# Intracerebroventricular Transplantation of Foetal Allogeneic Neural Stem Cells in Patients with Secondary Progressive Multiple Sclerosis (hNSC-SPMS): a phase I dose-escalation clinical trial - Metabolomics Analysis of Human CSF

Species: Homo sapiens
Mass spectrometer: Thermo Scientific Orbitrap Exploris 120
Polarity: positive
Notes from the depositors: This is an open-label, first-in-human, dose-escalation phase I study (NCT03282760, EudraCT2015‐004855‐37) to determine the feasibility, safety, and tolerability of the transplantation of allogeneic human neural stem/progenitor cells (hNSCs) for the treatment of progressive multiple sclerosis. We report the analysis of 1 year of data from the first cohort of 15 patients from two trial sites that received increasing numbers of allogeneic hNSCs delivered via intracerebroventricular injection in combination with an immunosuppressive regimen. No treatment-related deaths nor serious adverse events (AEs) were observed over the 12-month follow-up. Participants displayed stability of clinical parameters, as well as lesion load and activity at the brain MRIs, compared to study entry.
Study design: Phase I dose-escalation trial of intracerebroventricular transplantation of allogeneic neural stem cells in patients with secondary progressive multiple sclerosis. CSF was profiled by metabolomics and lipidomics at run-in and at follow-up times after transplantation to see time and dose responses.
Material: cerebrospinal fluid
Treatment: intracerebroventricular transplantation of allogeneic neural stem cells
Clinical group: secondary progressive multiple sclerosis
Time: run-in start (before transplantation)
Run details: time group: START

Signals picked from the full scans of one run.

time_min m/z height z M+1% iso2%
0.06 143.9590 2.4e5 - - -
0.06 91.0087 6.9e4 - - -
0.06 89.0022 6.5e4 - - -
0.06 106.5202 6.3e4 - - -
0.06 114.0216 6.0e4 - - -
0.06 318.9077 5.4e4 - - -
0.06 503.1578 5.4e4 - - -
0.06 297.0369 4.9e4 - - -
0.06 227.2006 4.7e4 - - -
0.06 224.9918 4.6e4 - - -
0.07 303.9042 6.9e4 - - -
0.07 98.5023 6.9e4 - - -
0.07 67.9959 6.1e4 - - -
0.07 110.5417 4.9e4 - - -
0.07 142.9619 3.0e5 - - -
0.07 295.8832 6.7e4 - - -
0.07 151.0754 5.8e4 - - -
0.07 249.5928 5.5e4 - - -
0.07 236.4600 5.2e4 - - -
0.08 113.0295 1.0e5 - - -
0.08 508.1888 6.1e4 - - -
0.08 224.4651 5.5e4 - - -
0.08 290.9128 5.0e4 - - -
0.08 101.0117 1.7e5 - - -
0.08 290.8872 7.2e4 - - -
0.08 132.9750 4.9e4 - - -
0.08 143.1067 4.5e4 - - -
0.08 107.0199 2.6e5 - - -
0.08 112.5198 1.1e5 - - -
0.08 74.0600 5.5e4 - - -
0.09 119.0857 5.3e5 - - -
0.09 143.9590 1.9e5 - - -
0.09 161.9695 1.8e5 - - -
0.09 158.9722 6.6e4 - - -
0.09 103.9557 4.5e4 - - -
0.09 98.0162 1.3e5 - - -
0.09 138.9801 7.0e4 - - -
0.09 173.9960 6.3e4 - - -
0.09 226.9545 5.3e4 - - -
0.09 122.9639 4.7e4 - - -
0.10 333.2908 5.7e4 - - -
0.10 101.0118 1.4e5 - - -
0.10 385.3466 5.3e4 - - -
0.10 391.1087 5.3e4 - - -
0.10 298.2457 5.0e4 - - -
0.11 134.9726 4.4e4 - - -
0.11 91.0277 7.3e4 - - -
0.12 87.5057 8.8e4 - - -
0.12 340.2846 4.6e4 - - -
0.12 161.9696 1.7e5 - - -
0.12 113.0294 6.6e4 - - -
0.12 191.0012 5.6e4 - - -
0.12 195.0876 5.6e4 - - -
0.13 78.5002 6.4e4 - - -
0.13 333.5474 4.8e4 - - -
0.13 98.0162 1.1e5 - - -
0.13 125.5356 7.7e4 - - -
0.13 467.8015 7.5e4 - - -
0.13 485.8121 7.4e4 - - -
0.14 269.2476 5.6e4 - - -
0.14 88.5033 5.1e4 - - -
0.14 297.0370 4.7e4 - - -
0.14 282.2509 4.5e4 - - -
0.15 143.9590 1.7e5 - - -
0.15 88.0043 1.3e5 - - -
0.15 466.8176 5.2e4 - - -
0.15 78.5001 5.3e4 - - -
0.16 101.0117 1.4e5 - - -
0.16 356.0695 4.9e4 - - -
0.17 141.0147 4.5e4 - - -
0.18 113.0295 7.0e4 - - -
0.19 181.9959 7.0e4 - - -
0.19 294.8628 4.5e4 - - -
0.19 596.1378 4.5e4 - - -
0.20 101.0117 1.1e5 - - -
0.21 153.0910 4.5e4 - - -
0.21 114.0167 5.9e4 - - -
0.21 239.1489 4.6e4 - - -
0.21 333.5478 4.4e4 - - -
0.21 119.0294 9.7e4 - - -
0.21 138.0551 4.6e4 - - -
0.21 170.0812 4.5e4 - - -
0.22 77.5003 4.7e4 - - -
0.22 187.1263 6.8e4 - - -
0.22 186.0761 5.2e4 - - -
0.23 98.0603 5.4e4 - - -
0.23 68.9935 5.8e5 - - -
0.24 112.5198 8.6e4 - - -
0.24 145.0353 6.0e4 - - -
0.24 110.5417 4.6e4 - - -
0.24 257.2668 4.5e4 - - -
0.25 100.0141 3.6e5 - - -
0.25 101.0118 1.0e5 - - -
0.25 113.0295 6.6e4 - - -
0.25 89.0022 5.4e4 - - -
0.26 119.0295 1.1e5 - - -
0.26 78.5003 5.5e4 - - -
0.26 98.0162 9.1e4 - - -
0.26 120.0268 6.1e4 - - -
0.27 169.9773 5.1e4 - - -
0.27 95.0857 4.7e4 - - -
0.27 88.0232 4.7e4 - - -
0.27 145.9855 4.6e4 - - -
0.28 101.0111 1.1e5 - - -
0.28 78.5002 5.1e4 - - -
0.28 236.9387 4.9e4 - - -
0.29 211.1329 4.6e4 - - -
0.29 292.3757 1.1e5 - - -
0.30 85.0285 5.1e4 - - -
0.30 275.8888 1.1e5 - - -
0.30 101.0107 9.1e4 - - -
0.30 119.0294 1.1e5 - - -
0.30 129.0660 4.9e4 - - -
0.30 87.5052 4.9e4 - - -
0.31 258.8864 5.0e4 - - -
0.31 120.0269 4.6e4 - - -
0.31 353.2664 6.1e4 - - -
0.31 171.1014 4.8e4 - - -
0.32 79.9967 4.7e4 - - -
0.32 83.0605 4.5e4 - - -
0.32 100.0140 2.5e5 - - -
0.32 303.8838 1.3e5 - - -
0.32 249.5929 5.4e4 - - -
0.32 88.5033 4.6e4 - - -
0.33 373.1047 5.4e4 - - -
0.33 184.9855 7.3e5 - - -
0.33 105.5201 2.2e5 - - -
0.33 582.2077 7.0e4 - - -
0.34 101.0118 1.3e5 - - -
0.34 204.9668 9.6e4 - - -
0.34 169.1223 4.6e4 - - -
0.35 149.9559 1.7e5 - - -
0.35 90.5071 7.9e5 - - -
0.36 176.9719 5.1e5 - - -
0.36 78.5001 4.5e4 - - -
0.36 415.0369 4.9e4 - - -
0.37 100.0140 2.3e5 - - -
0.37 159.9620 7.2e4 - - -
0.37 87.5056 6.2e4 - - -
0.37 101.0599 5.8e4 - - -
0.38 119.0295 1.2e5 - - -
0.38 201.1121 4.7e4 - - -
0.39 152.9508 4.5e4 - - -
0.39 159.9648 1.0e5 - - -
0.40 75.0998 5.0e4 - - -
0.42 100.0141 2.8e5 - - -
0.42 122.0683 4.9e4 - - -
0.42 130.0864 5.2e4 - - -
0.43 101.0118 1.1e5 - - -
0.43 187.9590 5.4e4 - - -
0.43 68.9935 4.7e5 - - -
0.43 161.9696 1.5e5 - - -
0.44 119.0294 9.2e4 - - -
0.44 115.9642 2.8e5 - - -
0.44 98.0162 6.7e4 - - -
0.45 87.5056 6.8e4 - - -
0.45 125.5356 5.6e4 - - -
0.46 119.0293 7.7e4 - - -
0.47 255.3755 7.9e4 - - -
0.47 243.1955 4.6e4 - - -
0.47 153.0910 4.5e4 - - -
0.48 110.0602 4.6e4 - - -
0.48 294.8629 4.5e4 - - -
0.48 112.5197 6.3e4 - - -
0.48 596.1379 4.9e4 - - -
0.48 83.0605 4.4e4 - - -
0.49 87.5056 6.8e4 - - -
0.50 143.9590 1.3e5 - - -
0.51 119.0295 9.3e4 - - -
0.51 113.0295 5.4e4 - - -
0.51 120.0269 4.9e4 - - -
0.52 186.9926 6.1e4 - - -
0.52 101.0117 9.7e4 - - -
0.52 87.0918 5.8e4 - - -
0.53 90.5071 6.2e5 - - -
0.54 84.0810 7.7e4 - - -
0.54 89.0021 4.4e4 - - -
0.57 101.0118 9.4e4 - - -
0.57 87.5057 6.3e4 - - -
0.57 100.9320 5.0e4 - - -
0.57 112.5279 6.5e5 - - -
0.57 141.0911 5.7e4 - - -
0.57 149.9528 4.4e5 - - -
0.57 109.0226 3.4e5 - - -
0.57 100.0141 2.5e5 - - -
0.57 98.0162 8.3e4 - - -
0.57 264.8729 6.4e4 - - -
0.57 113.0295 6.0e4 - - -
0.58 90.5071 7.5e5 - - -
0.58 68.9935 6.2e5 - - -
0.58 119.0295 1.2e5 - - -
0.58 328.9156 1.1e5 - - -
0.58 155.9936 1.0e5 - - -
0.58 476.3221 7.1e4 - - -
0.58 246.8625 4.7e4 - - -
0.58 133.0496 4.5e4 - - -
0.59 129.0198 7.3e5 - - -
0.59 125.9863 7.3e5 - - -
0.59 274.9450 2.0e5 - - -
0.59 77.9988 6.1e5 - - -
